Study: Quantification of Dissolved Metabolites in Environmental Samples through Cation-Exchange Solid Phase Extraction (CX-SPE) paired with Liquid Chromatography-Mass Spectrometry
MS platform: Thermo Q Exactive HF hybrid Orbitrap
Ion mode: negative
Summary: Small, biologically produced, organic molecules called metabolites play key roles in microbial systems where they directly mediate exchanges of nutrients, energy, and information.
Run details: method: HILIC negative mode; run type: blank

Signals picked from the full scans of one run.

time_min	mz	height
3.26	172.062	2.1e5
3.26	96.056	2.1e5
3.26	116.024	2.0e5
3.26	121.040	2.0e5
3.26	189.078	2.0e5
3.26	198.078	2.0e5
3.26	190.073	2.0e5
3.26	97.040	1.9e5
3.26	134.072	1.9e5
3.26	67.029	1.8e5
3.26	149.046	1.8e5
3.26	184.062	1.8e5
3.26	200.094	1.7e5
3.26	187.062	1.7e5
3.26	108.019	1.7e5
3.26	123.067	1.6e5
3.26	89.013	1.6e5
3.26	202.073	1.6e5
3.26	174.078	1.5e5
3.26	135.056	1.5e5
3.26	185.083	1.5e5
3.26	225.090	1.4e5
3.26	160.051	1.4e5
3.26	119.061	1.4e5
3.26	161.046	1.4e5
3.26	69.008	1.3e5
3.26	160.062	1.3e5
3.26	210.078	1.2e5
3.26	216.089	1.2e5
3.26	183.067	1.2e5
3.26	146.035	1.1e5
3.26	165.078	1.1e5
3.26	79.029	1.0e5
3.26	148.062	1.0e5
3.26	158.047	1.0e5
3.26	133.040	1.0e5
3.26	188.094	9.8e4
3.26	164.082	9.6e4
3.26	191.094	9.6e4
3.26	119.024	9.4e4
3.26	204.089	9.4e4
3.26	228.089	9.2e4
3.26	158.072	8.9e4
3.26	200.986	8.8e4
3.26	156.056	8.6e4
3.26	94.040	8.6e4
3.26	174.067	8.5e4
3.26	227.105	8.4e4
3.26	199.074	8.3e4
3.26	203.094	8.2e4
3.26	104.024	8.2e4
3.26	117.045	8.1e4
3.26	117.019	7.9e4
3.26	243.100	7.8e4
3.26	237.090	7.8e4
3.26	76.987	7.7e4
3.26	187.073	7.5e4
3.26	188.057	7.4e4
3.26	93.045	7.2e4
3.26	176.082	7.1e4
3.26	142.040	7.1e4
3.26	84.044	7.1e4
3.26	211.074	6.8e4
3.26	176.057	6.7e4
3.26	179.057	6.7e4
3.26	84.019	6.6e4
3.26	138.030	6.5e4
3.26	115.029	6.4e4
3.26	139.051	6.3e4
3.26	155.035	5.9e4
3.26	150.030	5.9e4
3.26	164.057	5.8e4
3.26	137.046	5.8e4
3.26	84.027	5.8e4
3.26	95.060	5.8e4
3.26	193.073	5.7e4
3.26	149.083	5.7e4
3.26	140.046	5.4e4
3.26	223.074	5.3e4
3.26	178.062	4.8e4
3.26	191.057	4.8e4
3.26	197.083	4.6e4
3.28	164.986	4.0e5
3.28	151.062	9.0e4
3.28	182.997	8.0e4
3.28	147.031	7.1e4
3.28	218.105	4.8e4
3.29	213.023	2.0e5
3.29	167.035	1.8e5
3.29	154.050	1.0e5
3.29	205.018	9.5e4
3.31	136.040	1.4e5
3.31	88.003	7.5e4
3.31	122.060	7.4e4
3.31	82.960	5.7e4
3.32	126.952	2.1e5
3.32	129.055	1.3e5
3.32	248.024	6.5e4
3.32	125.024	4.8e4
3.34	128.009	1.3e5
3.36	122.035	2.6e5
3.37	181.014	7.6e4
3.37	142.947	5.1e4
3.40	151.006	1.5e5
3.43	146.047	4.6e4
3.45	88.039	1.5e5
3.45	191.997	5.8e4
3.45	61.027	5.5e4
3.45	225.077	5.3e4
3.45	187.098	5.2e4
3.47	139.006	3.2e5
3.48	183.030	4.9e4
3.50	201.514	5.3e4
3.50	227.667	4.7e4
3.51	115.998	1.9e5
3.51	167.053	1.4e5
3.53	197.009	3.4e5
3.53	266.013	6.0e4
3.53	239.113	4.8e4
3.55	134.009	1.8e5
3.55	214.018	6.8e4
3.56	181.992	1.2e5
3.56	166.014	8.0e4
3.58	160.991	1.6e5
3.58	225.023	4.9e4
3.58	269.042	4.7e4
3.59	66.009	3.6e5
3.59	122.035	3.1e5
3.59	90.009	2.2e5
3.59	65.997	2.2e5
3.59	93.008	2.2e5
3.59	108.019	2.0e5
3.59	137.035	1.6e5
3.59	69.008	1.4e5
3.59	104.024	1.2e5
3.59	160.062	1.1e5
3.59	61.002	9.6e4
3.59	94.040	8.8e4
3.59	158.047	7.3e4
3.59	164.082	6.0e4
3.59	61.004	5.7e4
3.59	199.074	5.2e4
3.59	243.100	4.6e4
3.61	89.014	1.1e5
3.61	87.019	8.6e4
3.61	188.990	8.1e4
3.61	221.155	4.9e4
3.61	229.145	4.8e4
3.62	227.002	7.8e4
3.65	79.956	3.9e5
3.65	183.992	1.2e5
3.65	83.049	6.6e4
3.65	310.957	6.5e4
3.65	201.514	5.4e4
3.67	127.039	1.6e5
3.67	177.981	5.8e4
3.67	137.990	5.3e4
3.67	181.017	5.0e4
3.67	205.042	4.9e4
3.67	100.960	4.7e4
3.69	229.018	2.2e5
3.70	131.071	2.4e5
3.70	128.941	9.1e4
3.72	141.074	7.7e4
3.72	139.014	4.7e4
3.73	169.069	3.2e5
3.73	163.007	2.1e5
3.73	221.082	1.9e5
3.73	226.018	1.9e5
3.73	212.015	1.6e5
3.73	165.055	1.1e5
3.73	142.014	7.2e4
3.73	249.077	6.9e4
3.73	174.067	5.8e4
3.73	196.016	5.7e4
3.73	145.086	4.9e4
3.75	177.092	6.2e4
3.76	155.071	3.3e5
3.76	154.063	1.1e5
3.76	199.061	1.0e5
3.76	253.018	7.6e4
3.76	127.076	7.2e4
3.76	172.097	4.7e4
3.78	246.008	2.6e5
3.78	203.056	6.6e4
3.78	303.088	5.6e4
3.78	124.040	5.6e4
3.78	178.050	5.5e4
3.80	201.012	2.3e5
3.80	138.970	1.7e5
3.80	174.513	8.4e4
3.80	179.035	6.1e4
3.80	61.027	5.3e4
3.80	205.051	5.1e4
3.80	333.045	4.8e4
3.81	155.988	2.5e5
3.81	209.987	8.9e4
3.81	439.086	7.5e4
3.81	236.057	5.6e4
3.81	164.986	5.3e4
3.81	207.030	4.9e4
3.81	163.040	4.8e4
3.83	193.050	8.7e4
3.83	200.997	8.2e4
3.83	226.990	6.0e4
3.83	182.046	5.6e4
3.83	261.078	5.1e4
3.84	189.981	2.0e5
3.84	198.017	1.8e5
3.84	207.066	1.7e5
3.84	204.034	1.6e5
3.84	209.009	1.6e5
3.84	305.140	7.5e4
3.84	122.024	6.9e4
3.84	217.504	5.8e4
3.84	163.076	5.7e4
3.84	247.061	5.0e4
3.86	230.013	2.5e5
3.86	251.002	1.8e5
3.86	235.122	1.1e5
3.86	277.018	1.1e5
3.86	152.035	1.0e5
3.86	154.014	9.0e4
3.86	242.050	8.2e4
3.87	173.013	1.7e5
3.87	347.035	7.6e4
3.87	322.040	6.7e4
3.87	190.014	5.8e4
3.87	111.008	5.7e4
3.89	204.976	2.2e5
3.89	164.035	1.8e5
3.89	270.046	5.3e4
3.89	204.536	5.2e4
3.89	303.034	5.1e4
3.91	198.954	5.5e4
3.91	114.068	4.7e4
3.92	103.039	1.3e5
3.92	94.996	4.8e4
3.94	210.060	1.3e5
3.94	171.972	6.0e4
3.94	76.987	5.8e4
3.94	61.004	5.8e4
3.95	269.042	3.5e5
3.95	90.009	3.2e5
3.95	122.035	3.1e5
3.95	66.009	2.7e5
3.95	93.008	2.5e5
3.95	175.062	2.5e5
3.95	116.024	2.1e5
3.95	173.046	1.4e5
3.95	133.040	1.3e5
3.95	167.053	1.3e5
3.95	204.089	1.2e5
3.95	148.062	1.2e5
3.95	134.059	9.9e4
3.95	158.047	9.1e4
3.95	115.029	8.3e4
3.95	174.067	8.0e4
3.95	181.051	7.3e4
3.95	146.054	6.7e4
3.95	223.074	6.5e4
3.95	227.105	5.8e4
3.95	68.024	5.2e4
3.95	241.085	5.1e4
3.95	176.057	4.7e4
3.98	210.078	1.1e5
3.98	191.094	1.1e5
3.98	135.031	8.1e4
3.98	203.093	7.5e4
3.98	176.083	6.4e4
3.98	243.100	6.4e4
3.98	211.074	5.8e4
3.98	197.083	4.7e4
3.98	147.031	4.7e4
4.00	150.067	3.5e5
4.00	186.078	3.4e5
4.00	61.996	3.1e5
4.00	189.078	1.9e5
4.00	134.072	1.6e5
4.00	174.078	1.6e5
4.00	212.002	1.6e5
4.00	161.046	1.4e5
4.00	107.037	1.1e5
4.00	165.078	1.0e5
4.00	216.089	1.0e5
4.00	153.030	7.3e4
4.00	201.089	6.5e4
4.00	61.027	5.5e4
4.00	121.059	4.8e4
4.03	114.029	5.9e4
4.05	139.006	3.4e5
4.06	170.996	3.8e5
4.06	200.002	3.0e5
4.06	176.038	2.2e5
4.06	110.975	1.8e5
4.06	167.038	8.0e4
4.06	225.052	5.5e4
4.11	216.995	4.9e4
4.11	100.003	4.7e4
4.13	182.009	1.3e5
4.13	61.027	5.7e4
4.13	94.963	4.8e4
4.14	217.509	5.2e4
4.14	167.836	5.1e4
4.16	115.039	2.7e5
4.16	79.956	2.7e5
4.16	108.045	6.4e4
4.17	246.058	2.4e5
4.17	173.986	9.9e4
4.17	61.036	5.8e4
4.19	283.638	5.2e4
4.20	243.993	1.3e5
4.22	167.053	1.4e5
4.22	113.023	6.7e4
4.22	155.946	4.9e4
4.24	144.056	1.8e5
4.24	182.511	6.3e4
4.24	255.100	6.3e4
4.24	242.105	5.0e4
4.24	170.046	4.9e4
4.25	124.051	3.6e5
4.25	159.067	3.4e5
4.25	186.078	3.4e5
4.25	66.009	2.9e5
4.25	122.035	2.9e5
4.25	95.024	2.6e5
4.25	162.078	2.2e5
4.25	162.067	2.1e5
4.25	123.067	2.1e5
4.25	198.078	1.8e5
4.25	173.083	1.8e5
4.25	189.078	1.7e5
4.25	116.024	1.6e5
4.25	160.051	1.4e5
4.25	104.025	1.4e5
4.25	202.073	1.4e5
4.25	190.073	1.3e5
4.25	119.061	1.2e5
4.25	200.094	1.2e5
4.25	135.056	1.2e5
4.25	225.090	1.1e5
4.25	194.076	1.1e5
4.25	210.078	1.1e5
4.25	156.056	9.2e4
4.25	164.082	8.1e4
4.25	211.074	7.2e4
4.25	149.083	6.6e4
4.25	218.105	6.3e4
4.25	140.046	5.9e4
4.25	176.094	5.9e4
4.25	187.073	5.8e4
4.25	125.071	5.6e4
4.25	94.997	5.0e4
4.25	212.132	4.6e4
4.25	172.070	4.6e4
4.28	162.023	2.6e5
4.28	210.932	9.8e4
4.28	137.046	7.0e4
4.28	146.047	5.1e4
4.28	180.030	4.8e4
4.30	179.997	4.8e4
4.30	84.027	4.7e4
4.31	139.006	3.9e5
4.31	61.010	5.5e4
4.33	217.509	5.0e4
4.36	214.082	1.3e5
4.36	243.009	6.8e4
4.36	61.027	5.3e4
4.38	208.935	1.9e5
4.38	89.013	1.5e5
4.38	283.098	7.1e4
4.38	115.029	6.8e4
4.38	215.093	4.7e4
4.41	210.997	4.0e5
4.41	256.029	3.0e5
4.41	232.925	1.0e5
4.42	203.489	6.9e4
4.46	137.035	2.0e5
4.46	174.954	6.2e4
4.47	192.030	3.3e5
4.47	200.002	1.7e5
4.47	146.024	1.7e5
4.49	167.053	1.4e5
4.50	286.913	7.8e4
4.50	199.074	6.1e4
4.52	137.046	5.9e4
4.53	215.999	2.6e5
4.53	194.046	8.3e4
4.55	134.035	3.0e5
4.55	90.009	2.2e5
4.55	93.008	1.7e5
4.55	160.051	1.2e5
4.55	74.024	1.2e5
4.55	211.002	1.1e5
4.55	142.040	9.1e4
4.55	211.499	9.1e4
4.55	238.018	5.3e4
4.55	197.083	4.7e4
4.55	94.962	4.7e4
4.57	196.065	9.8e4
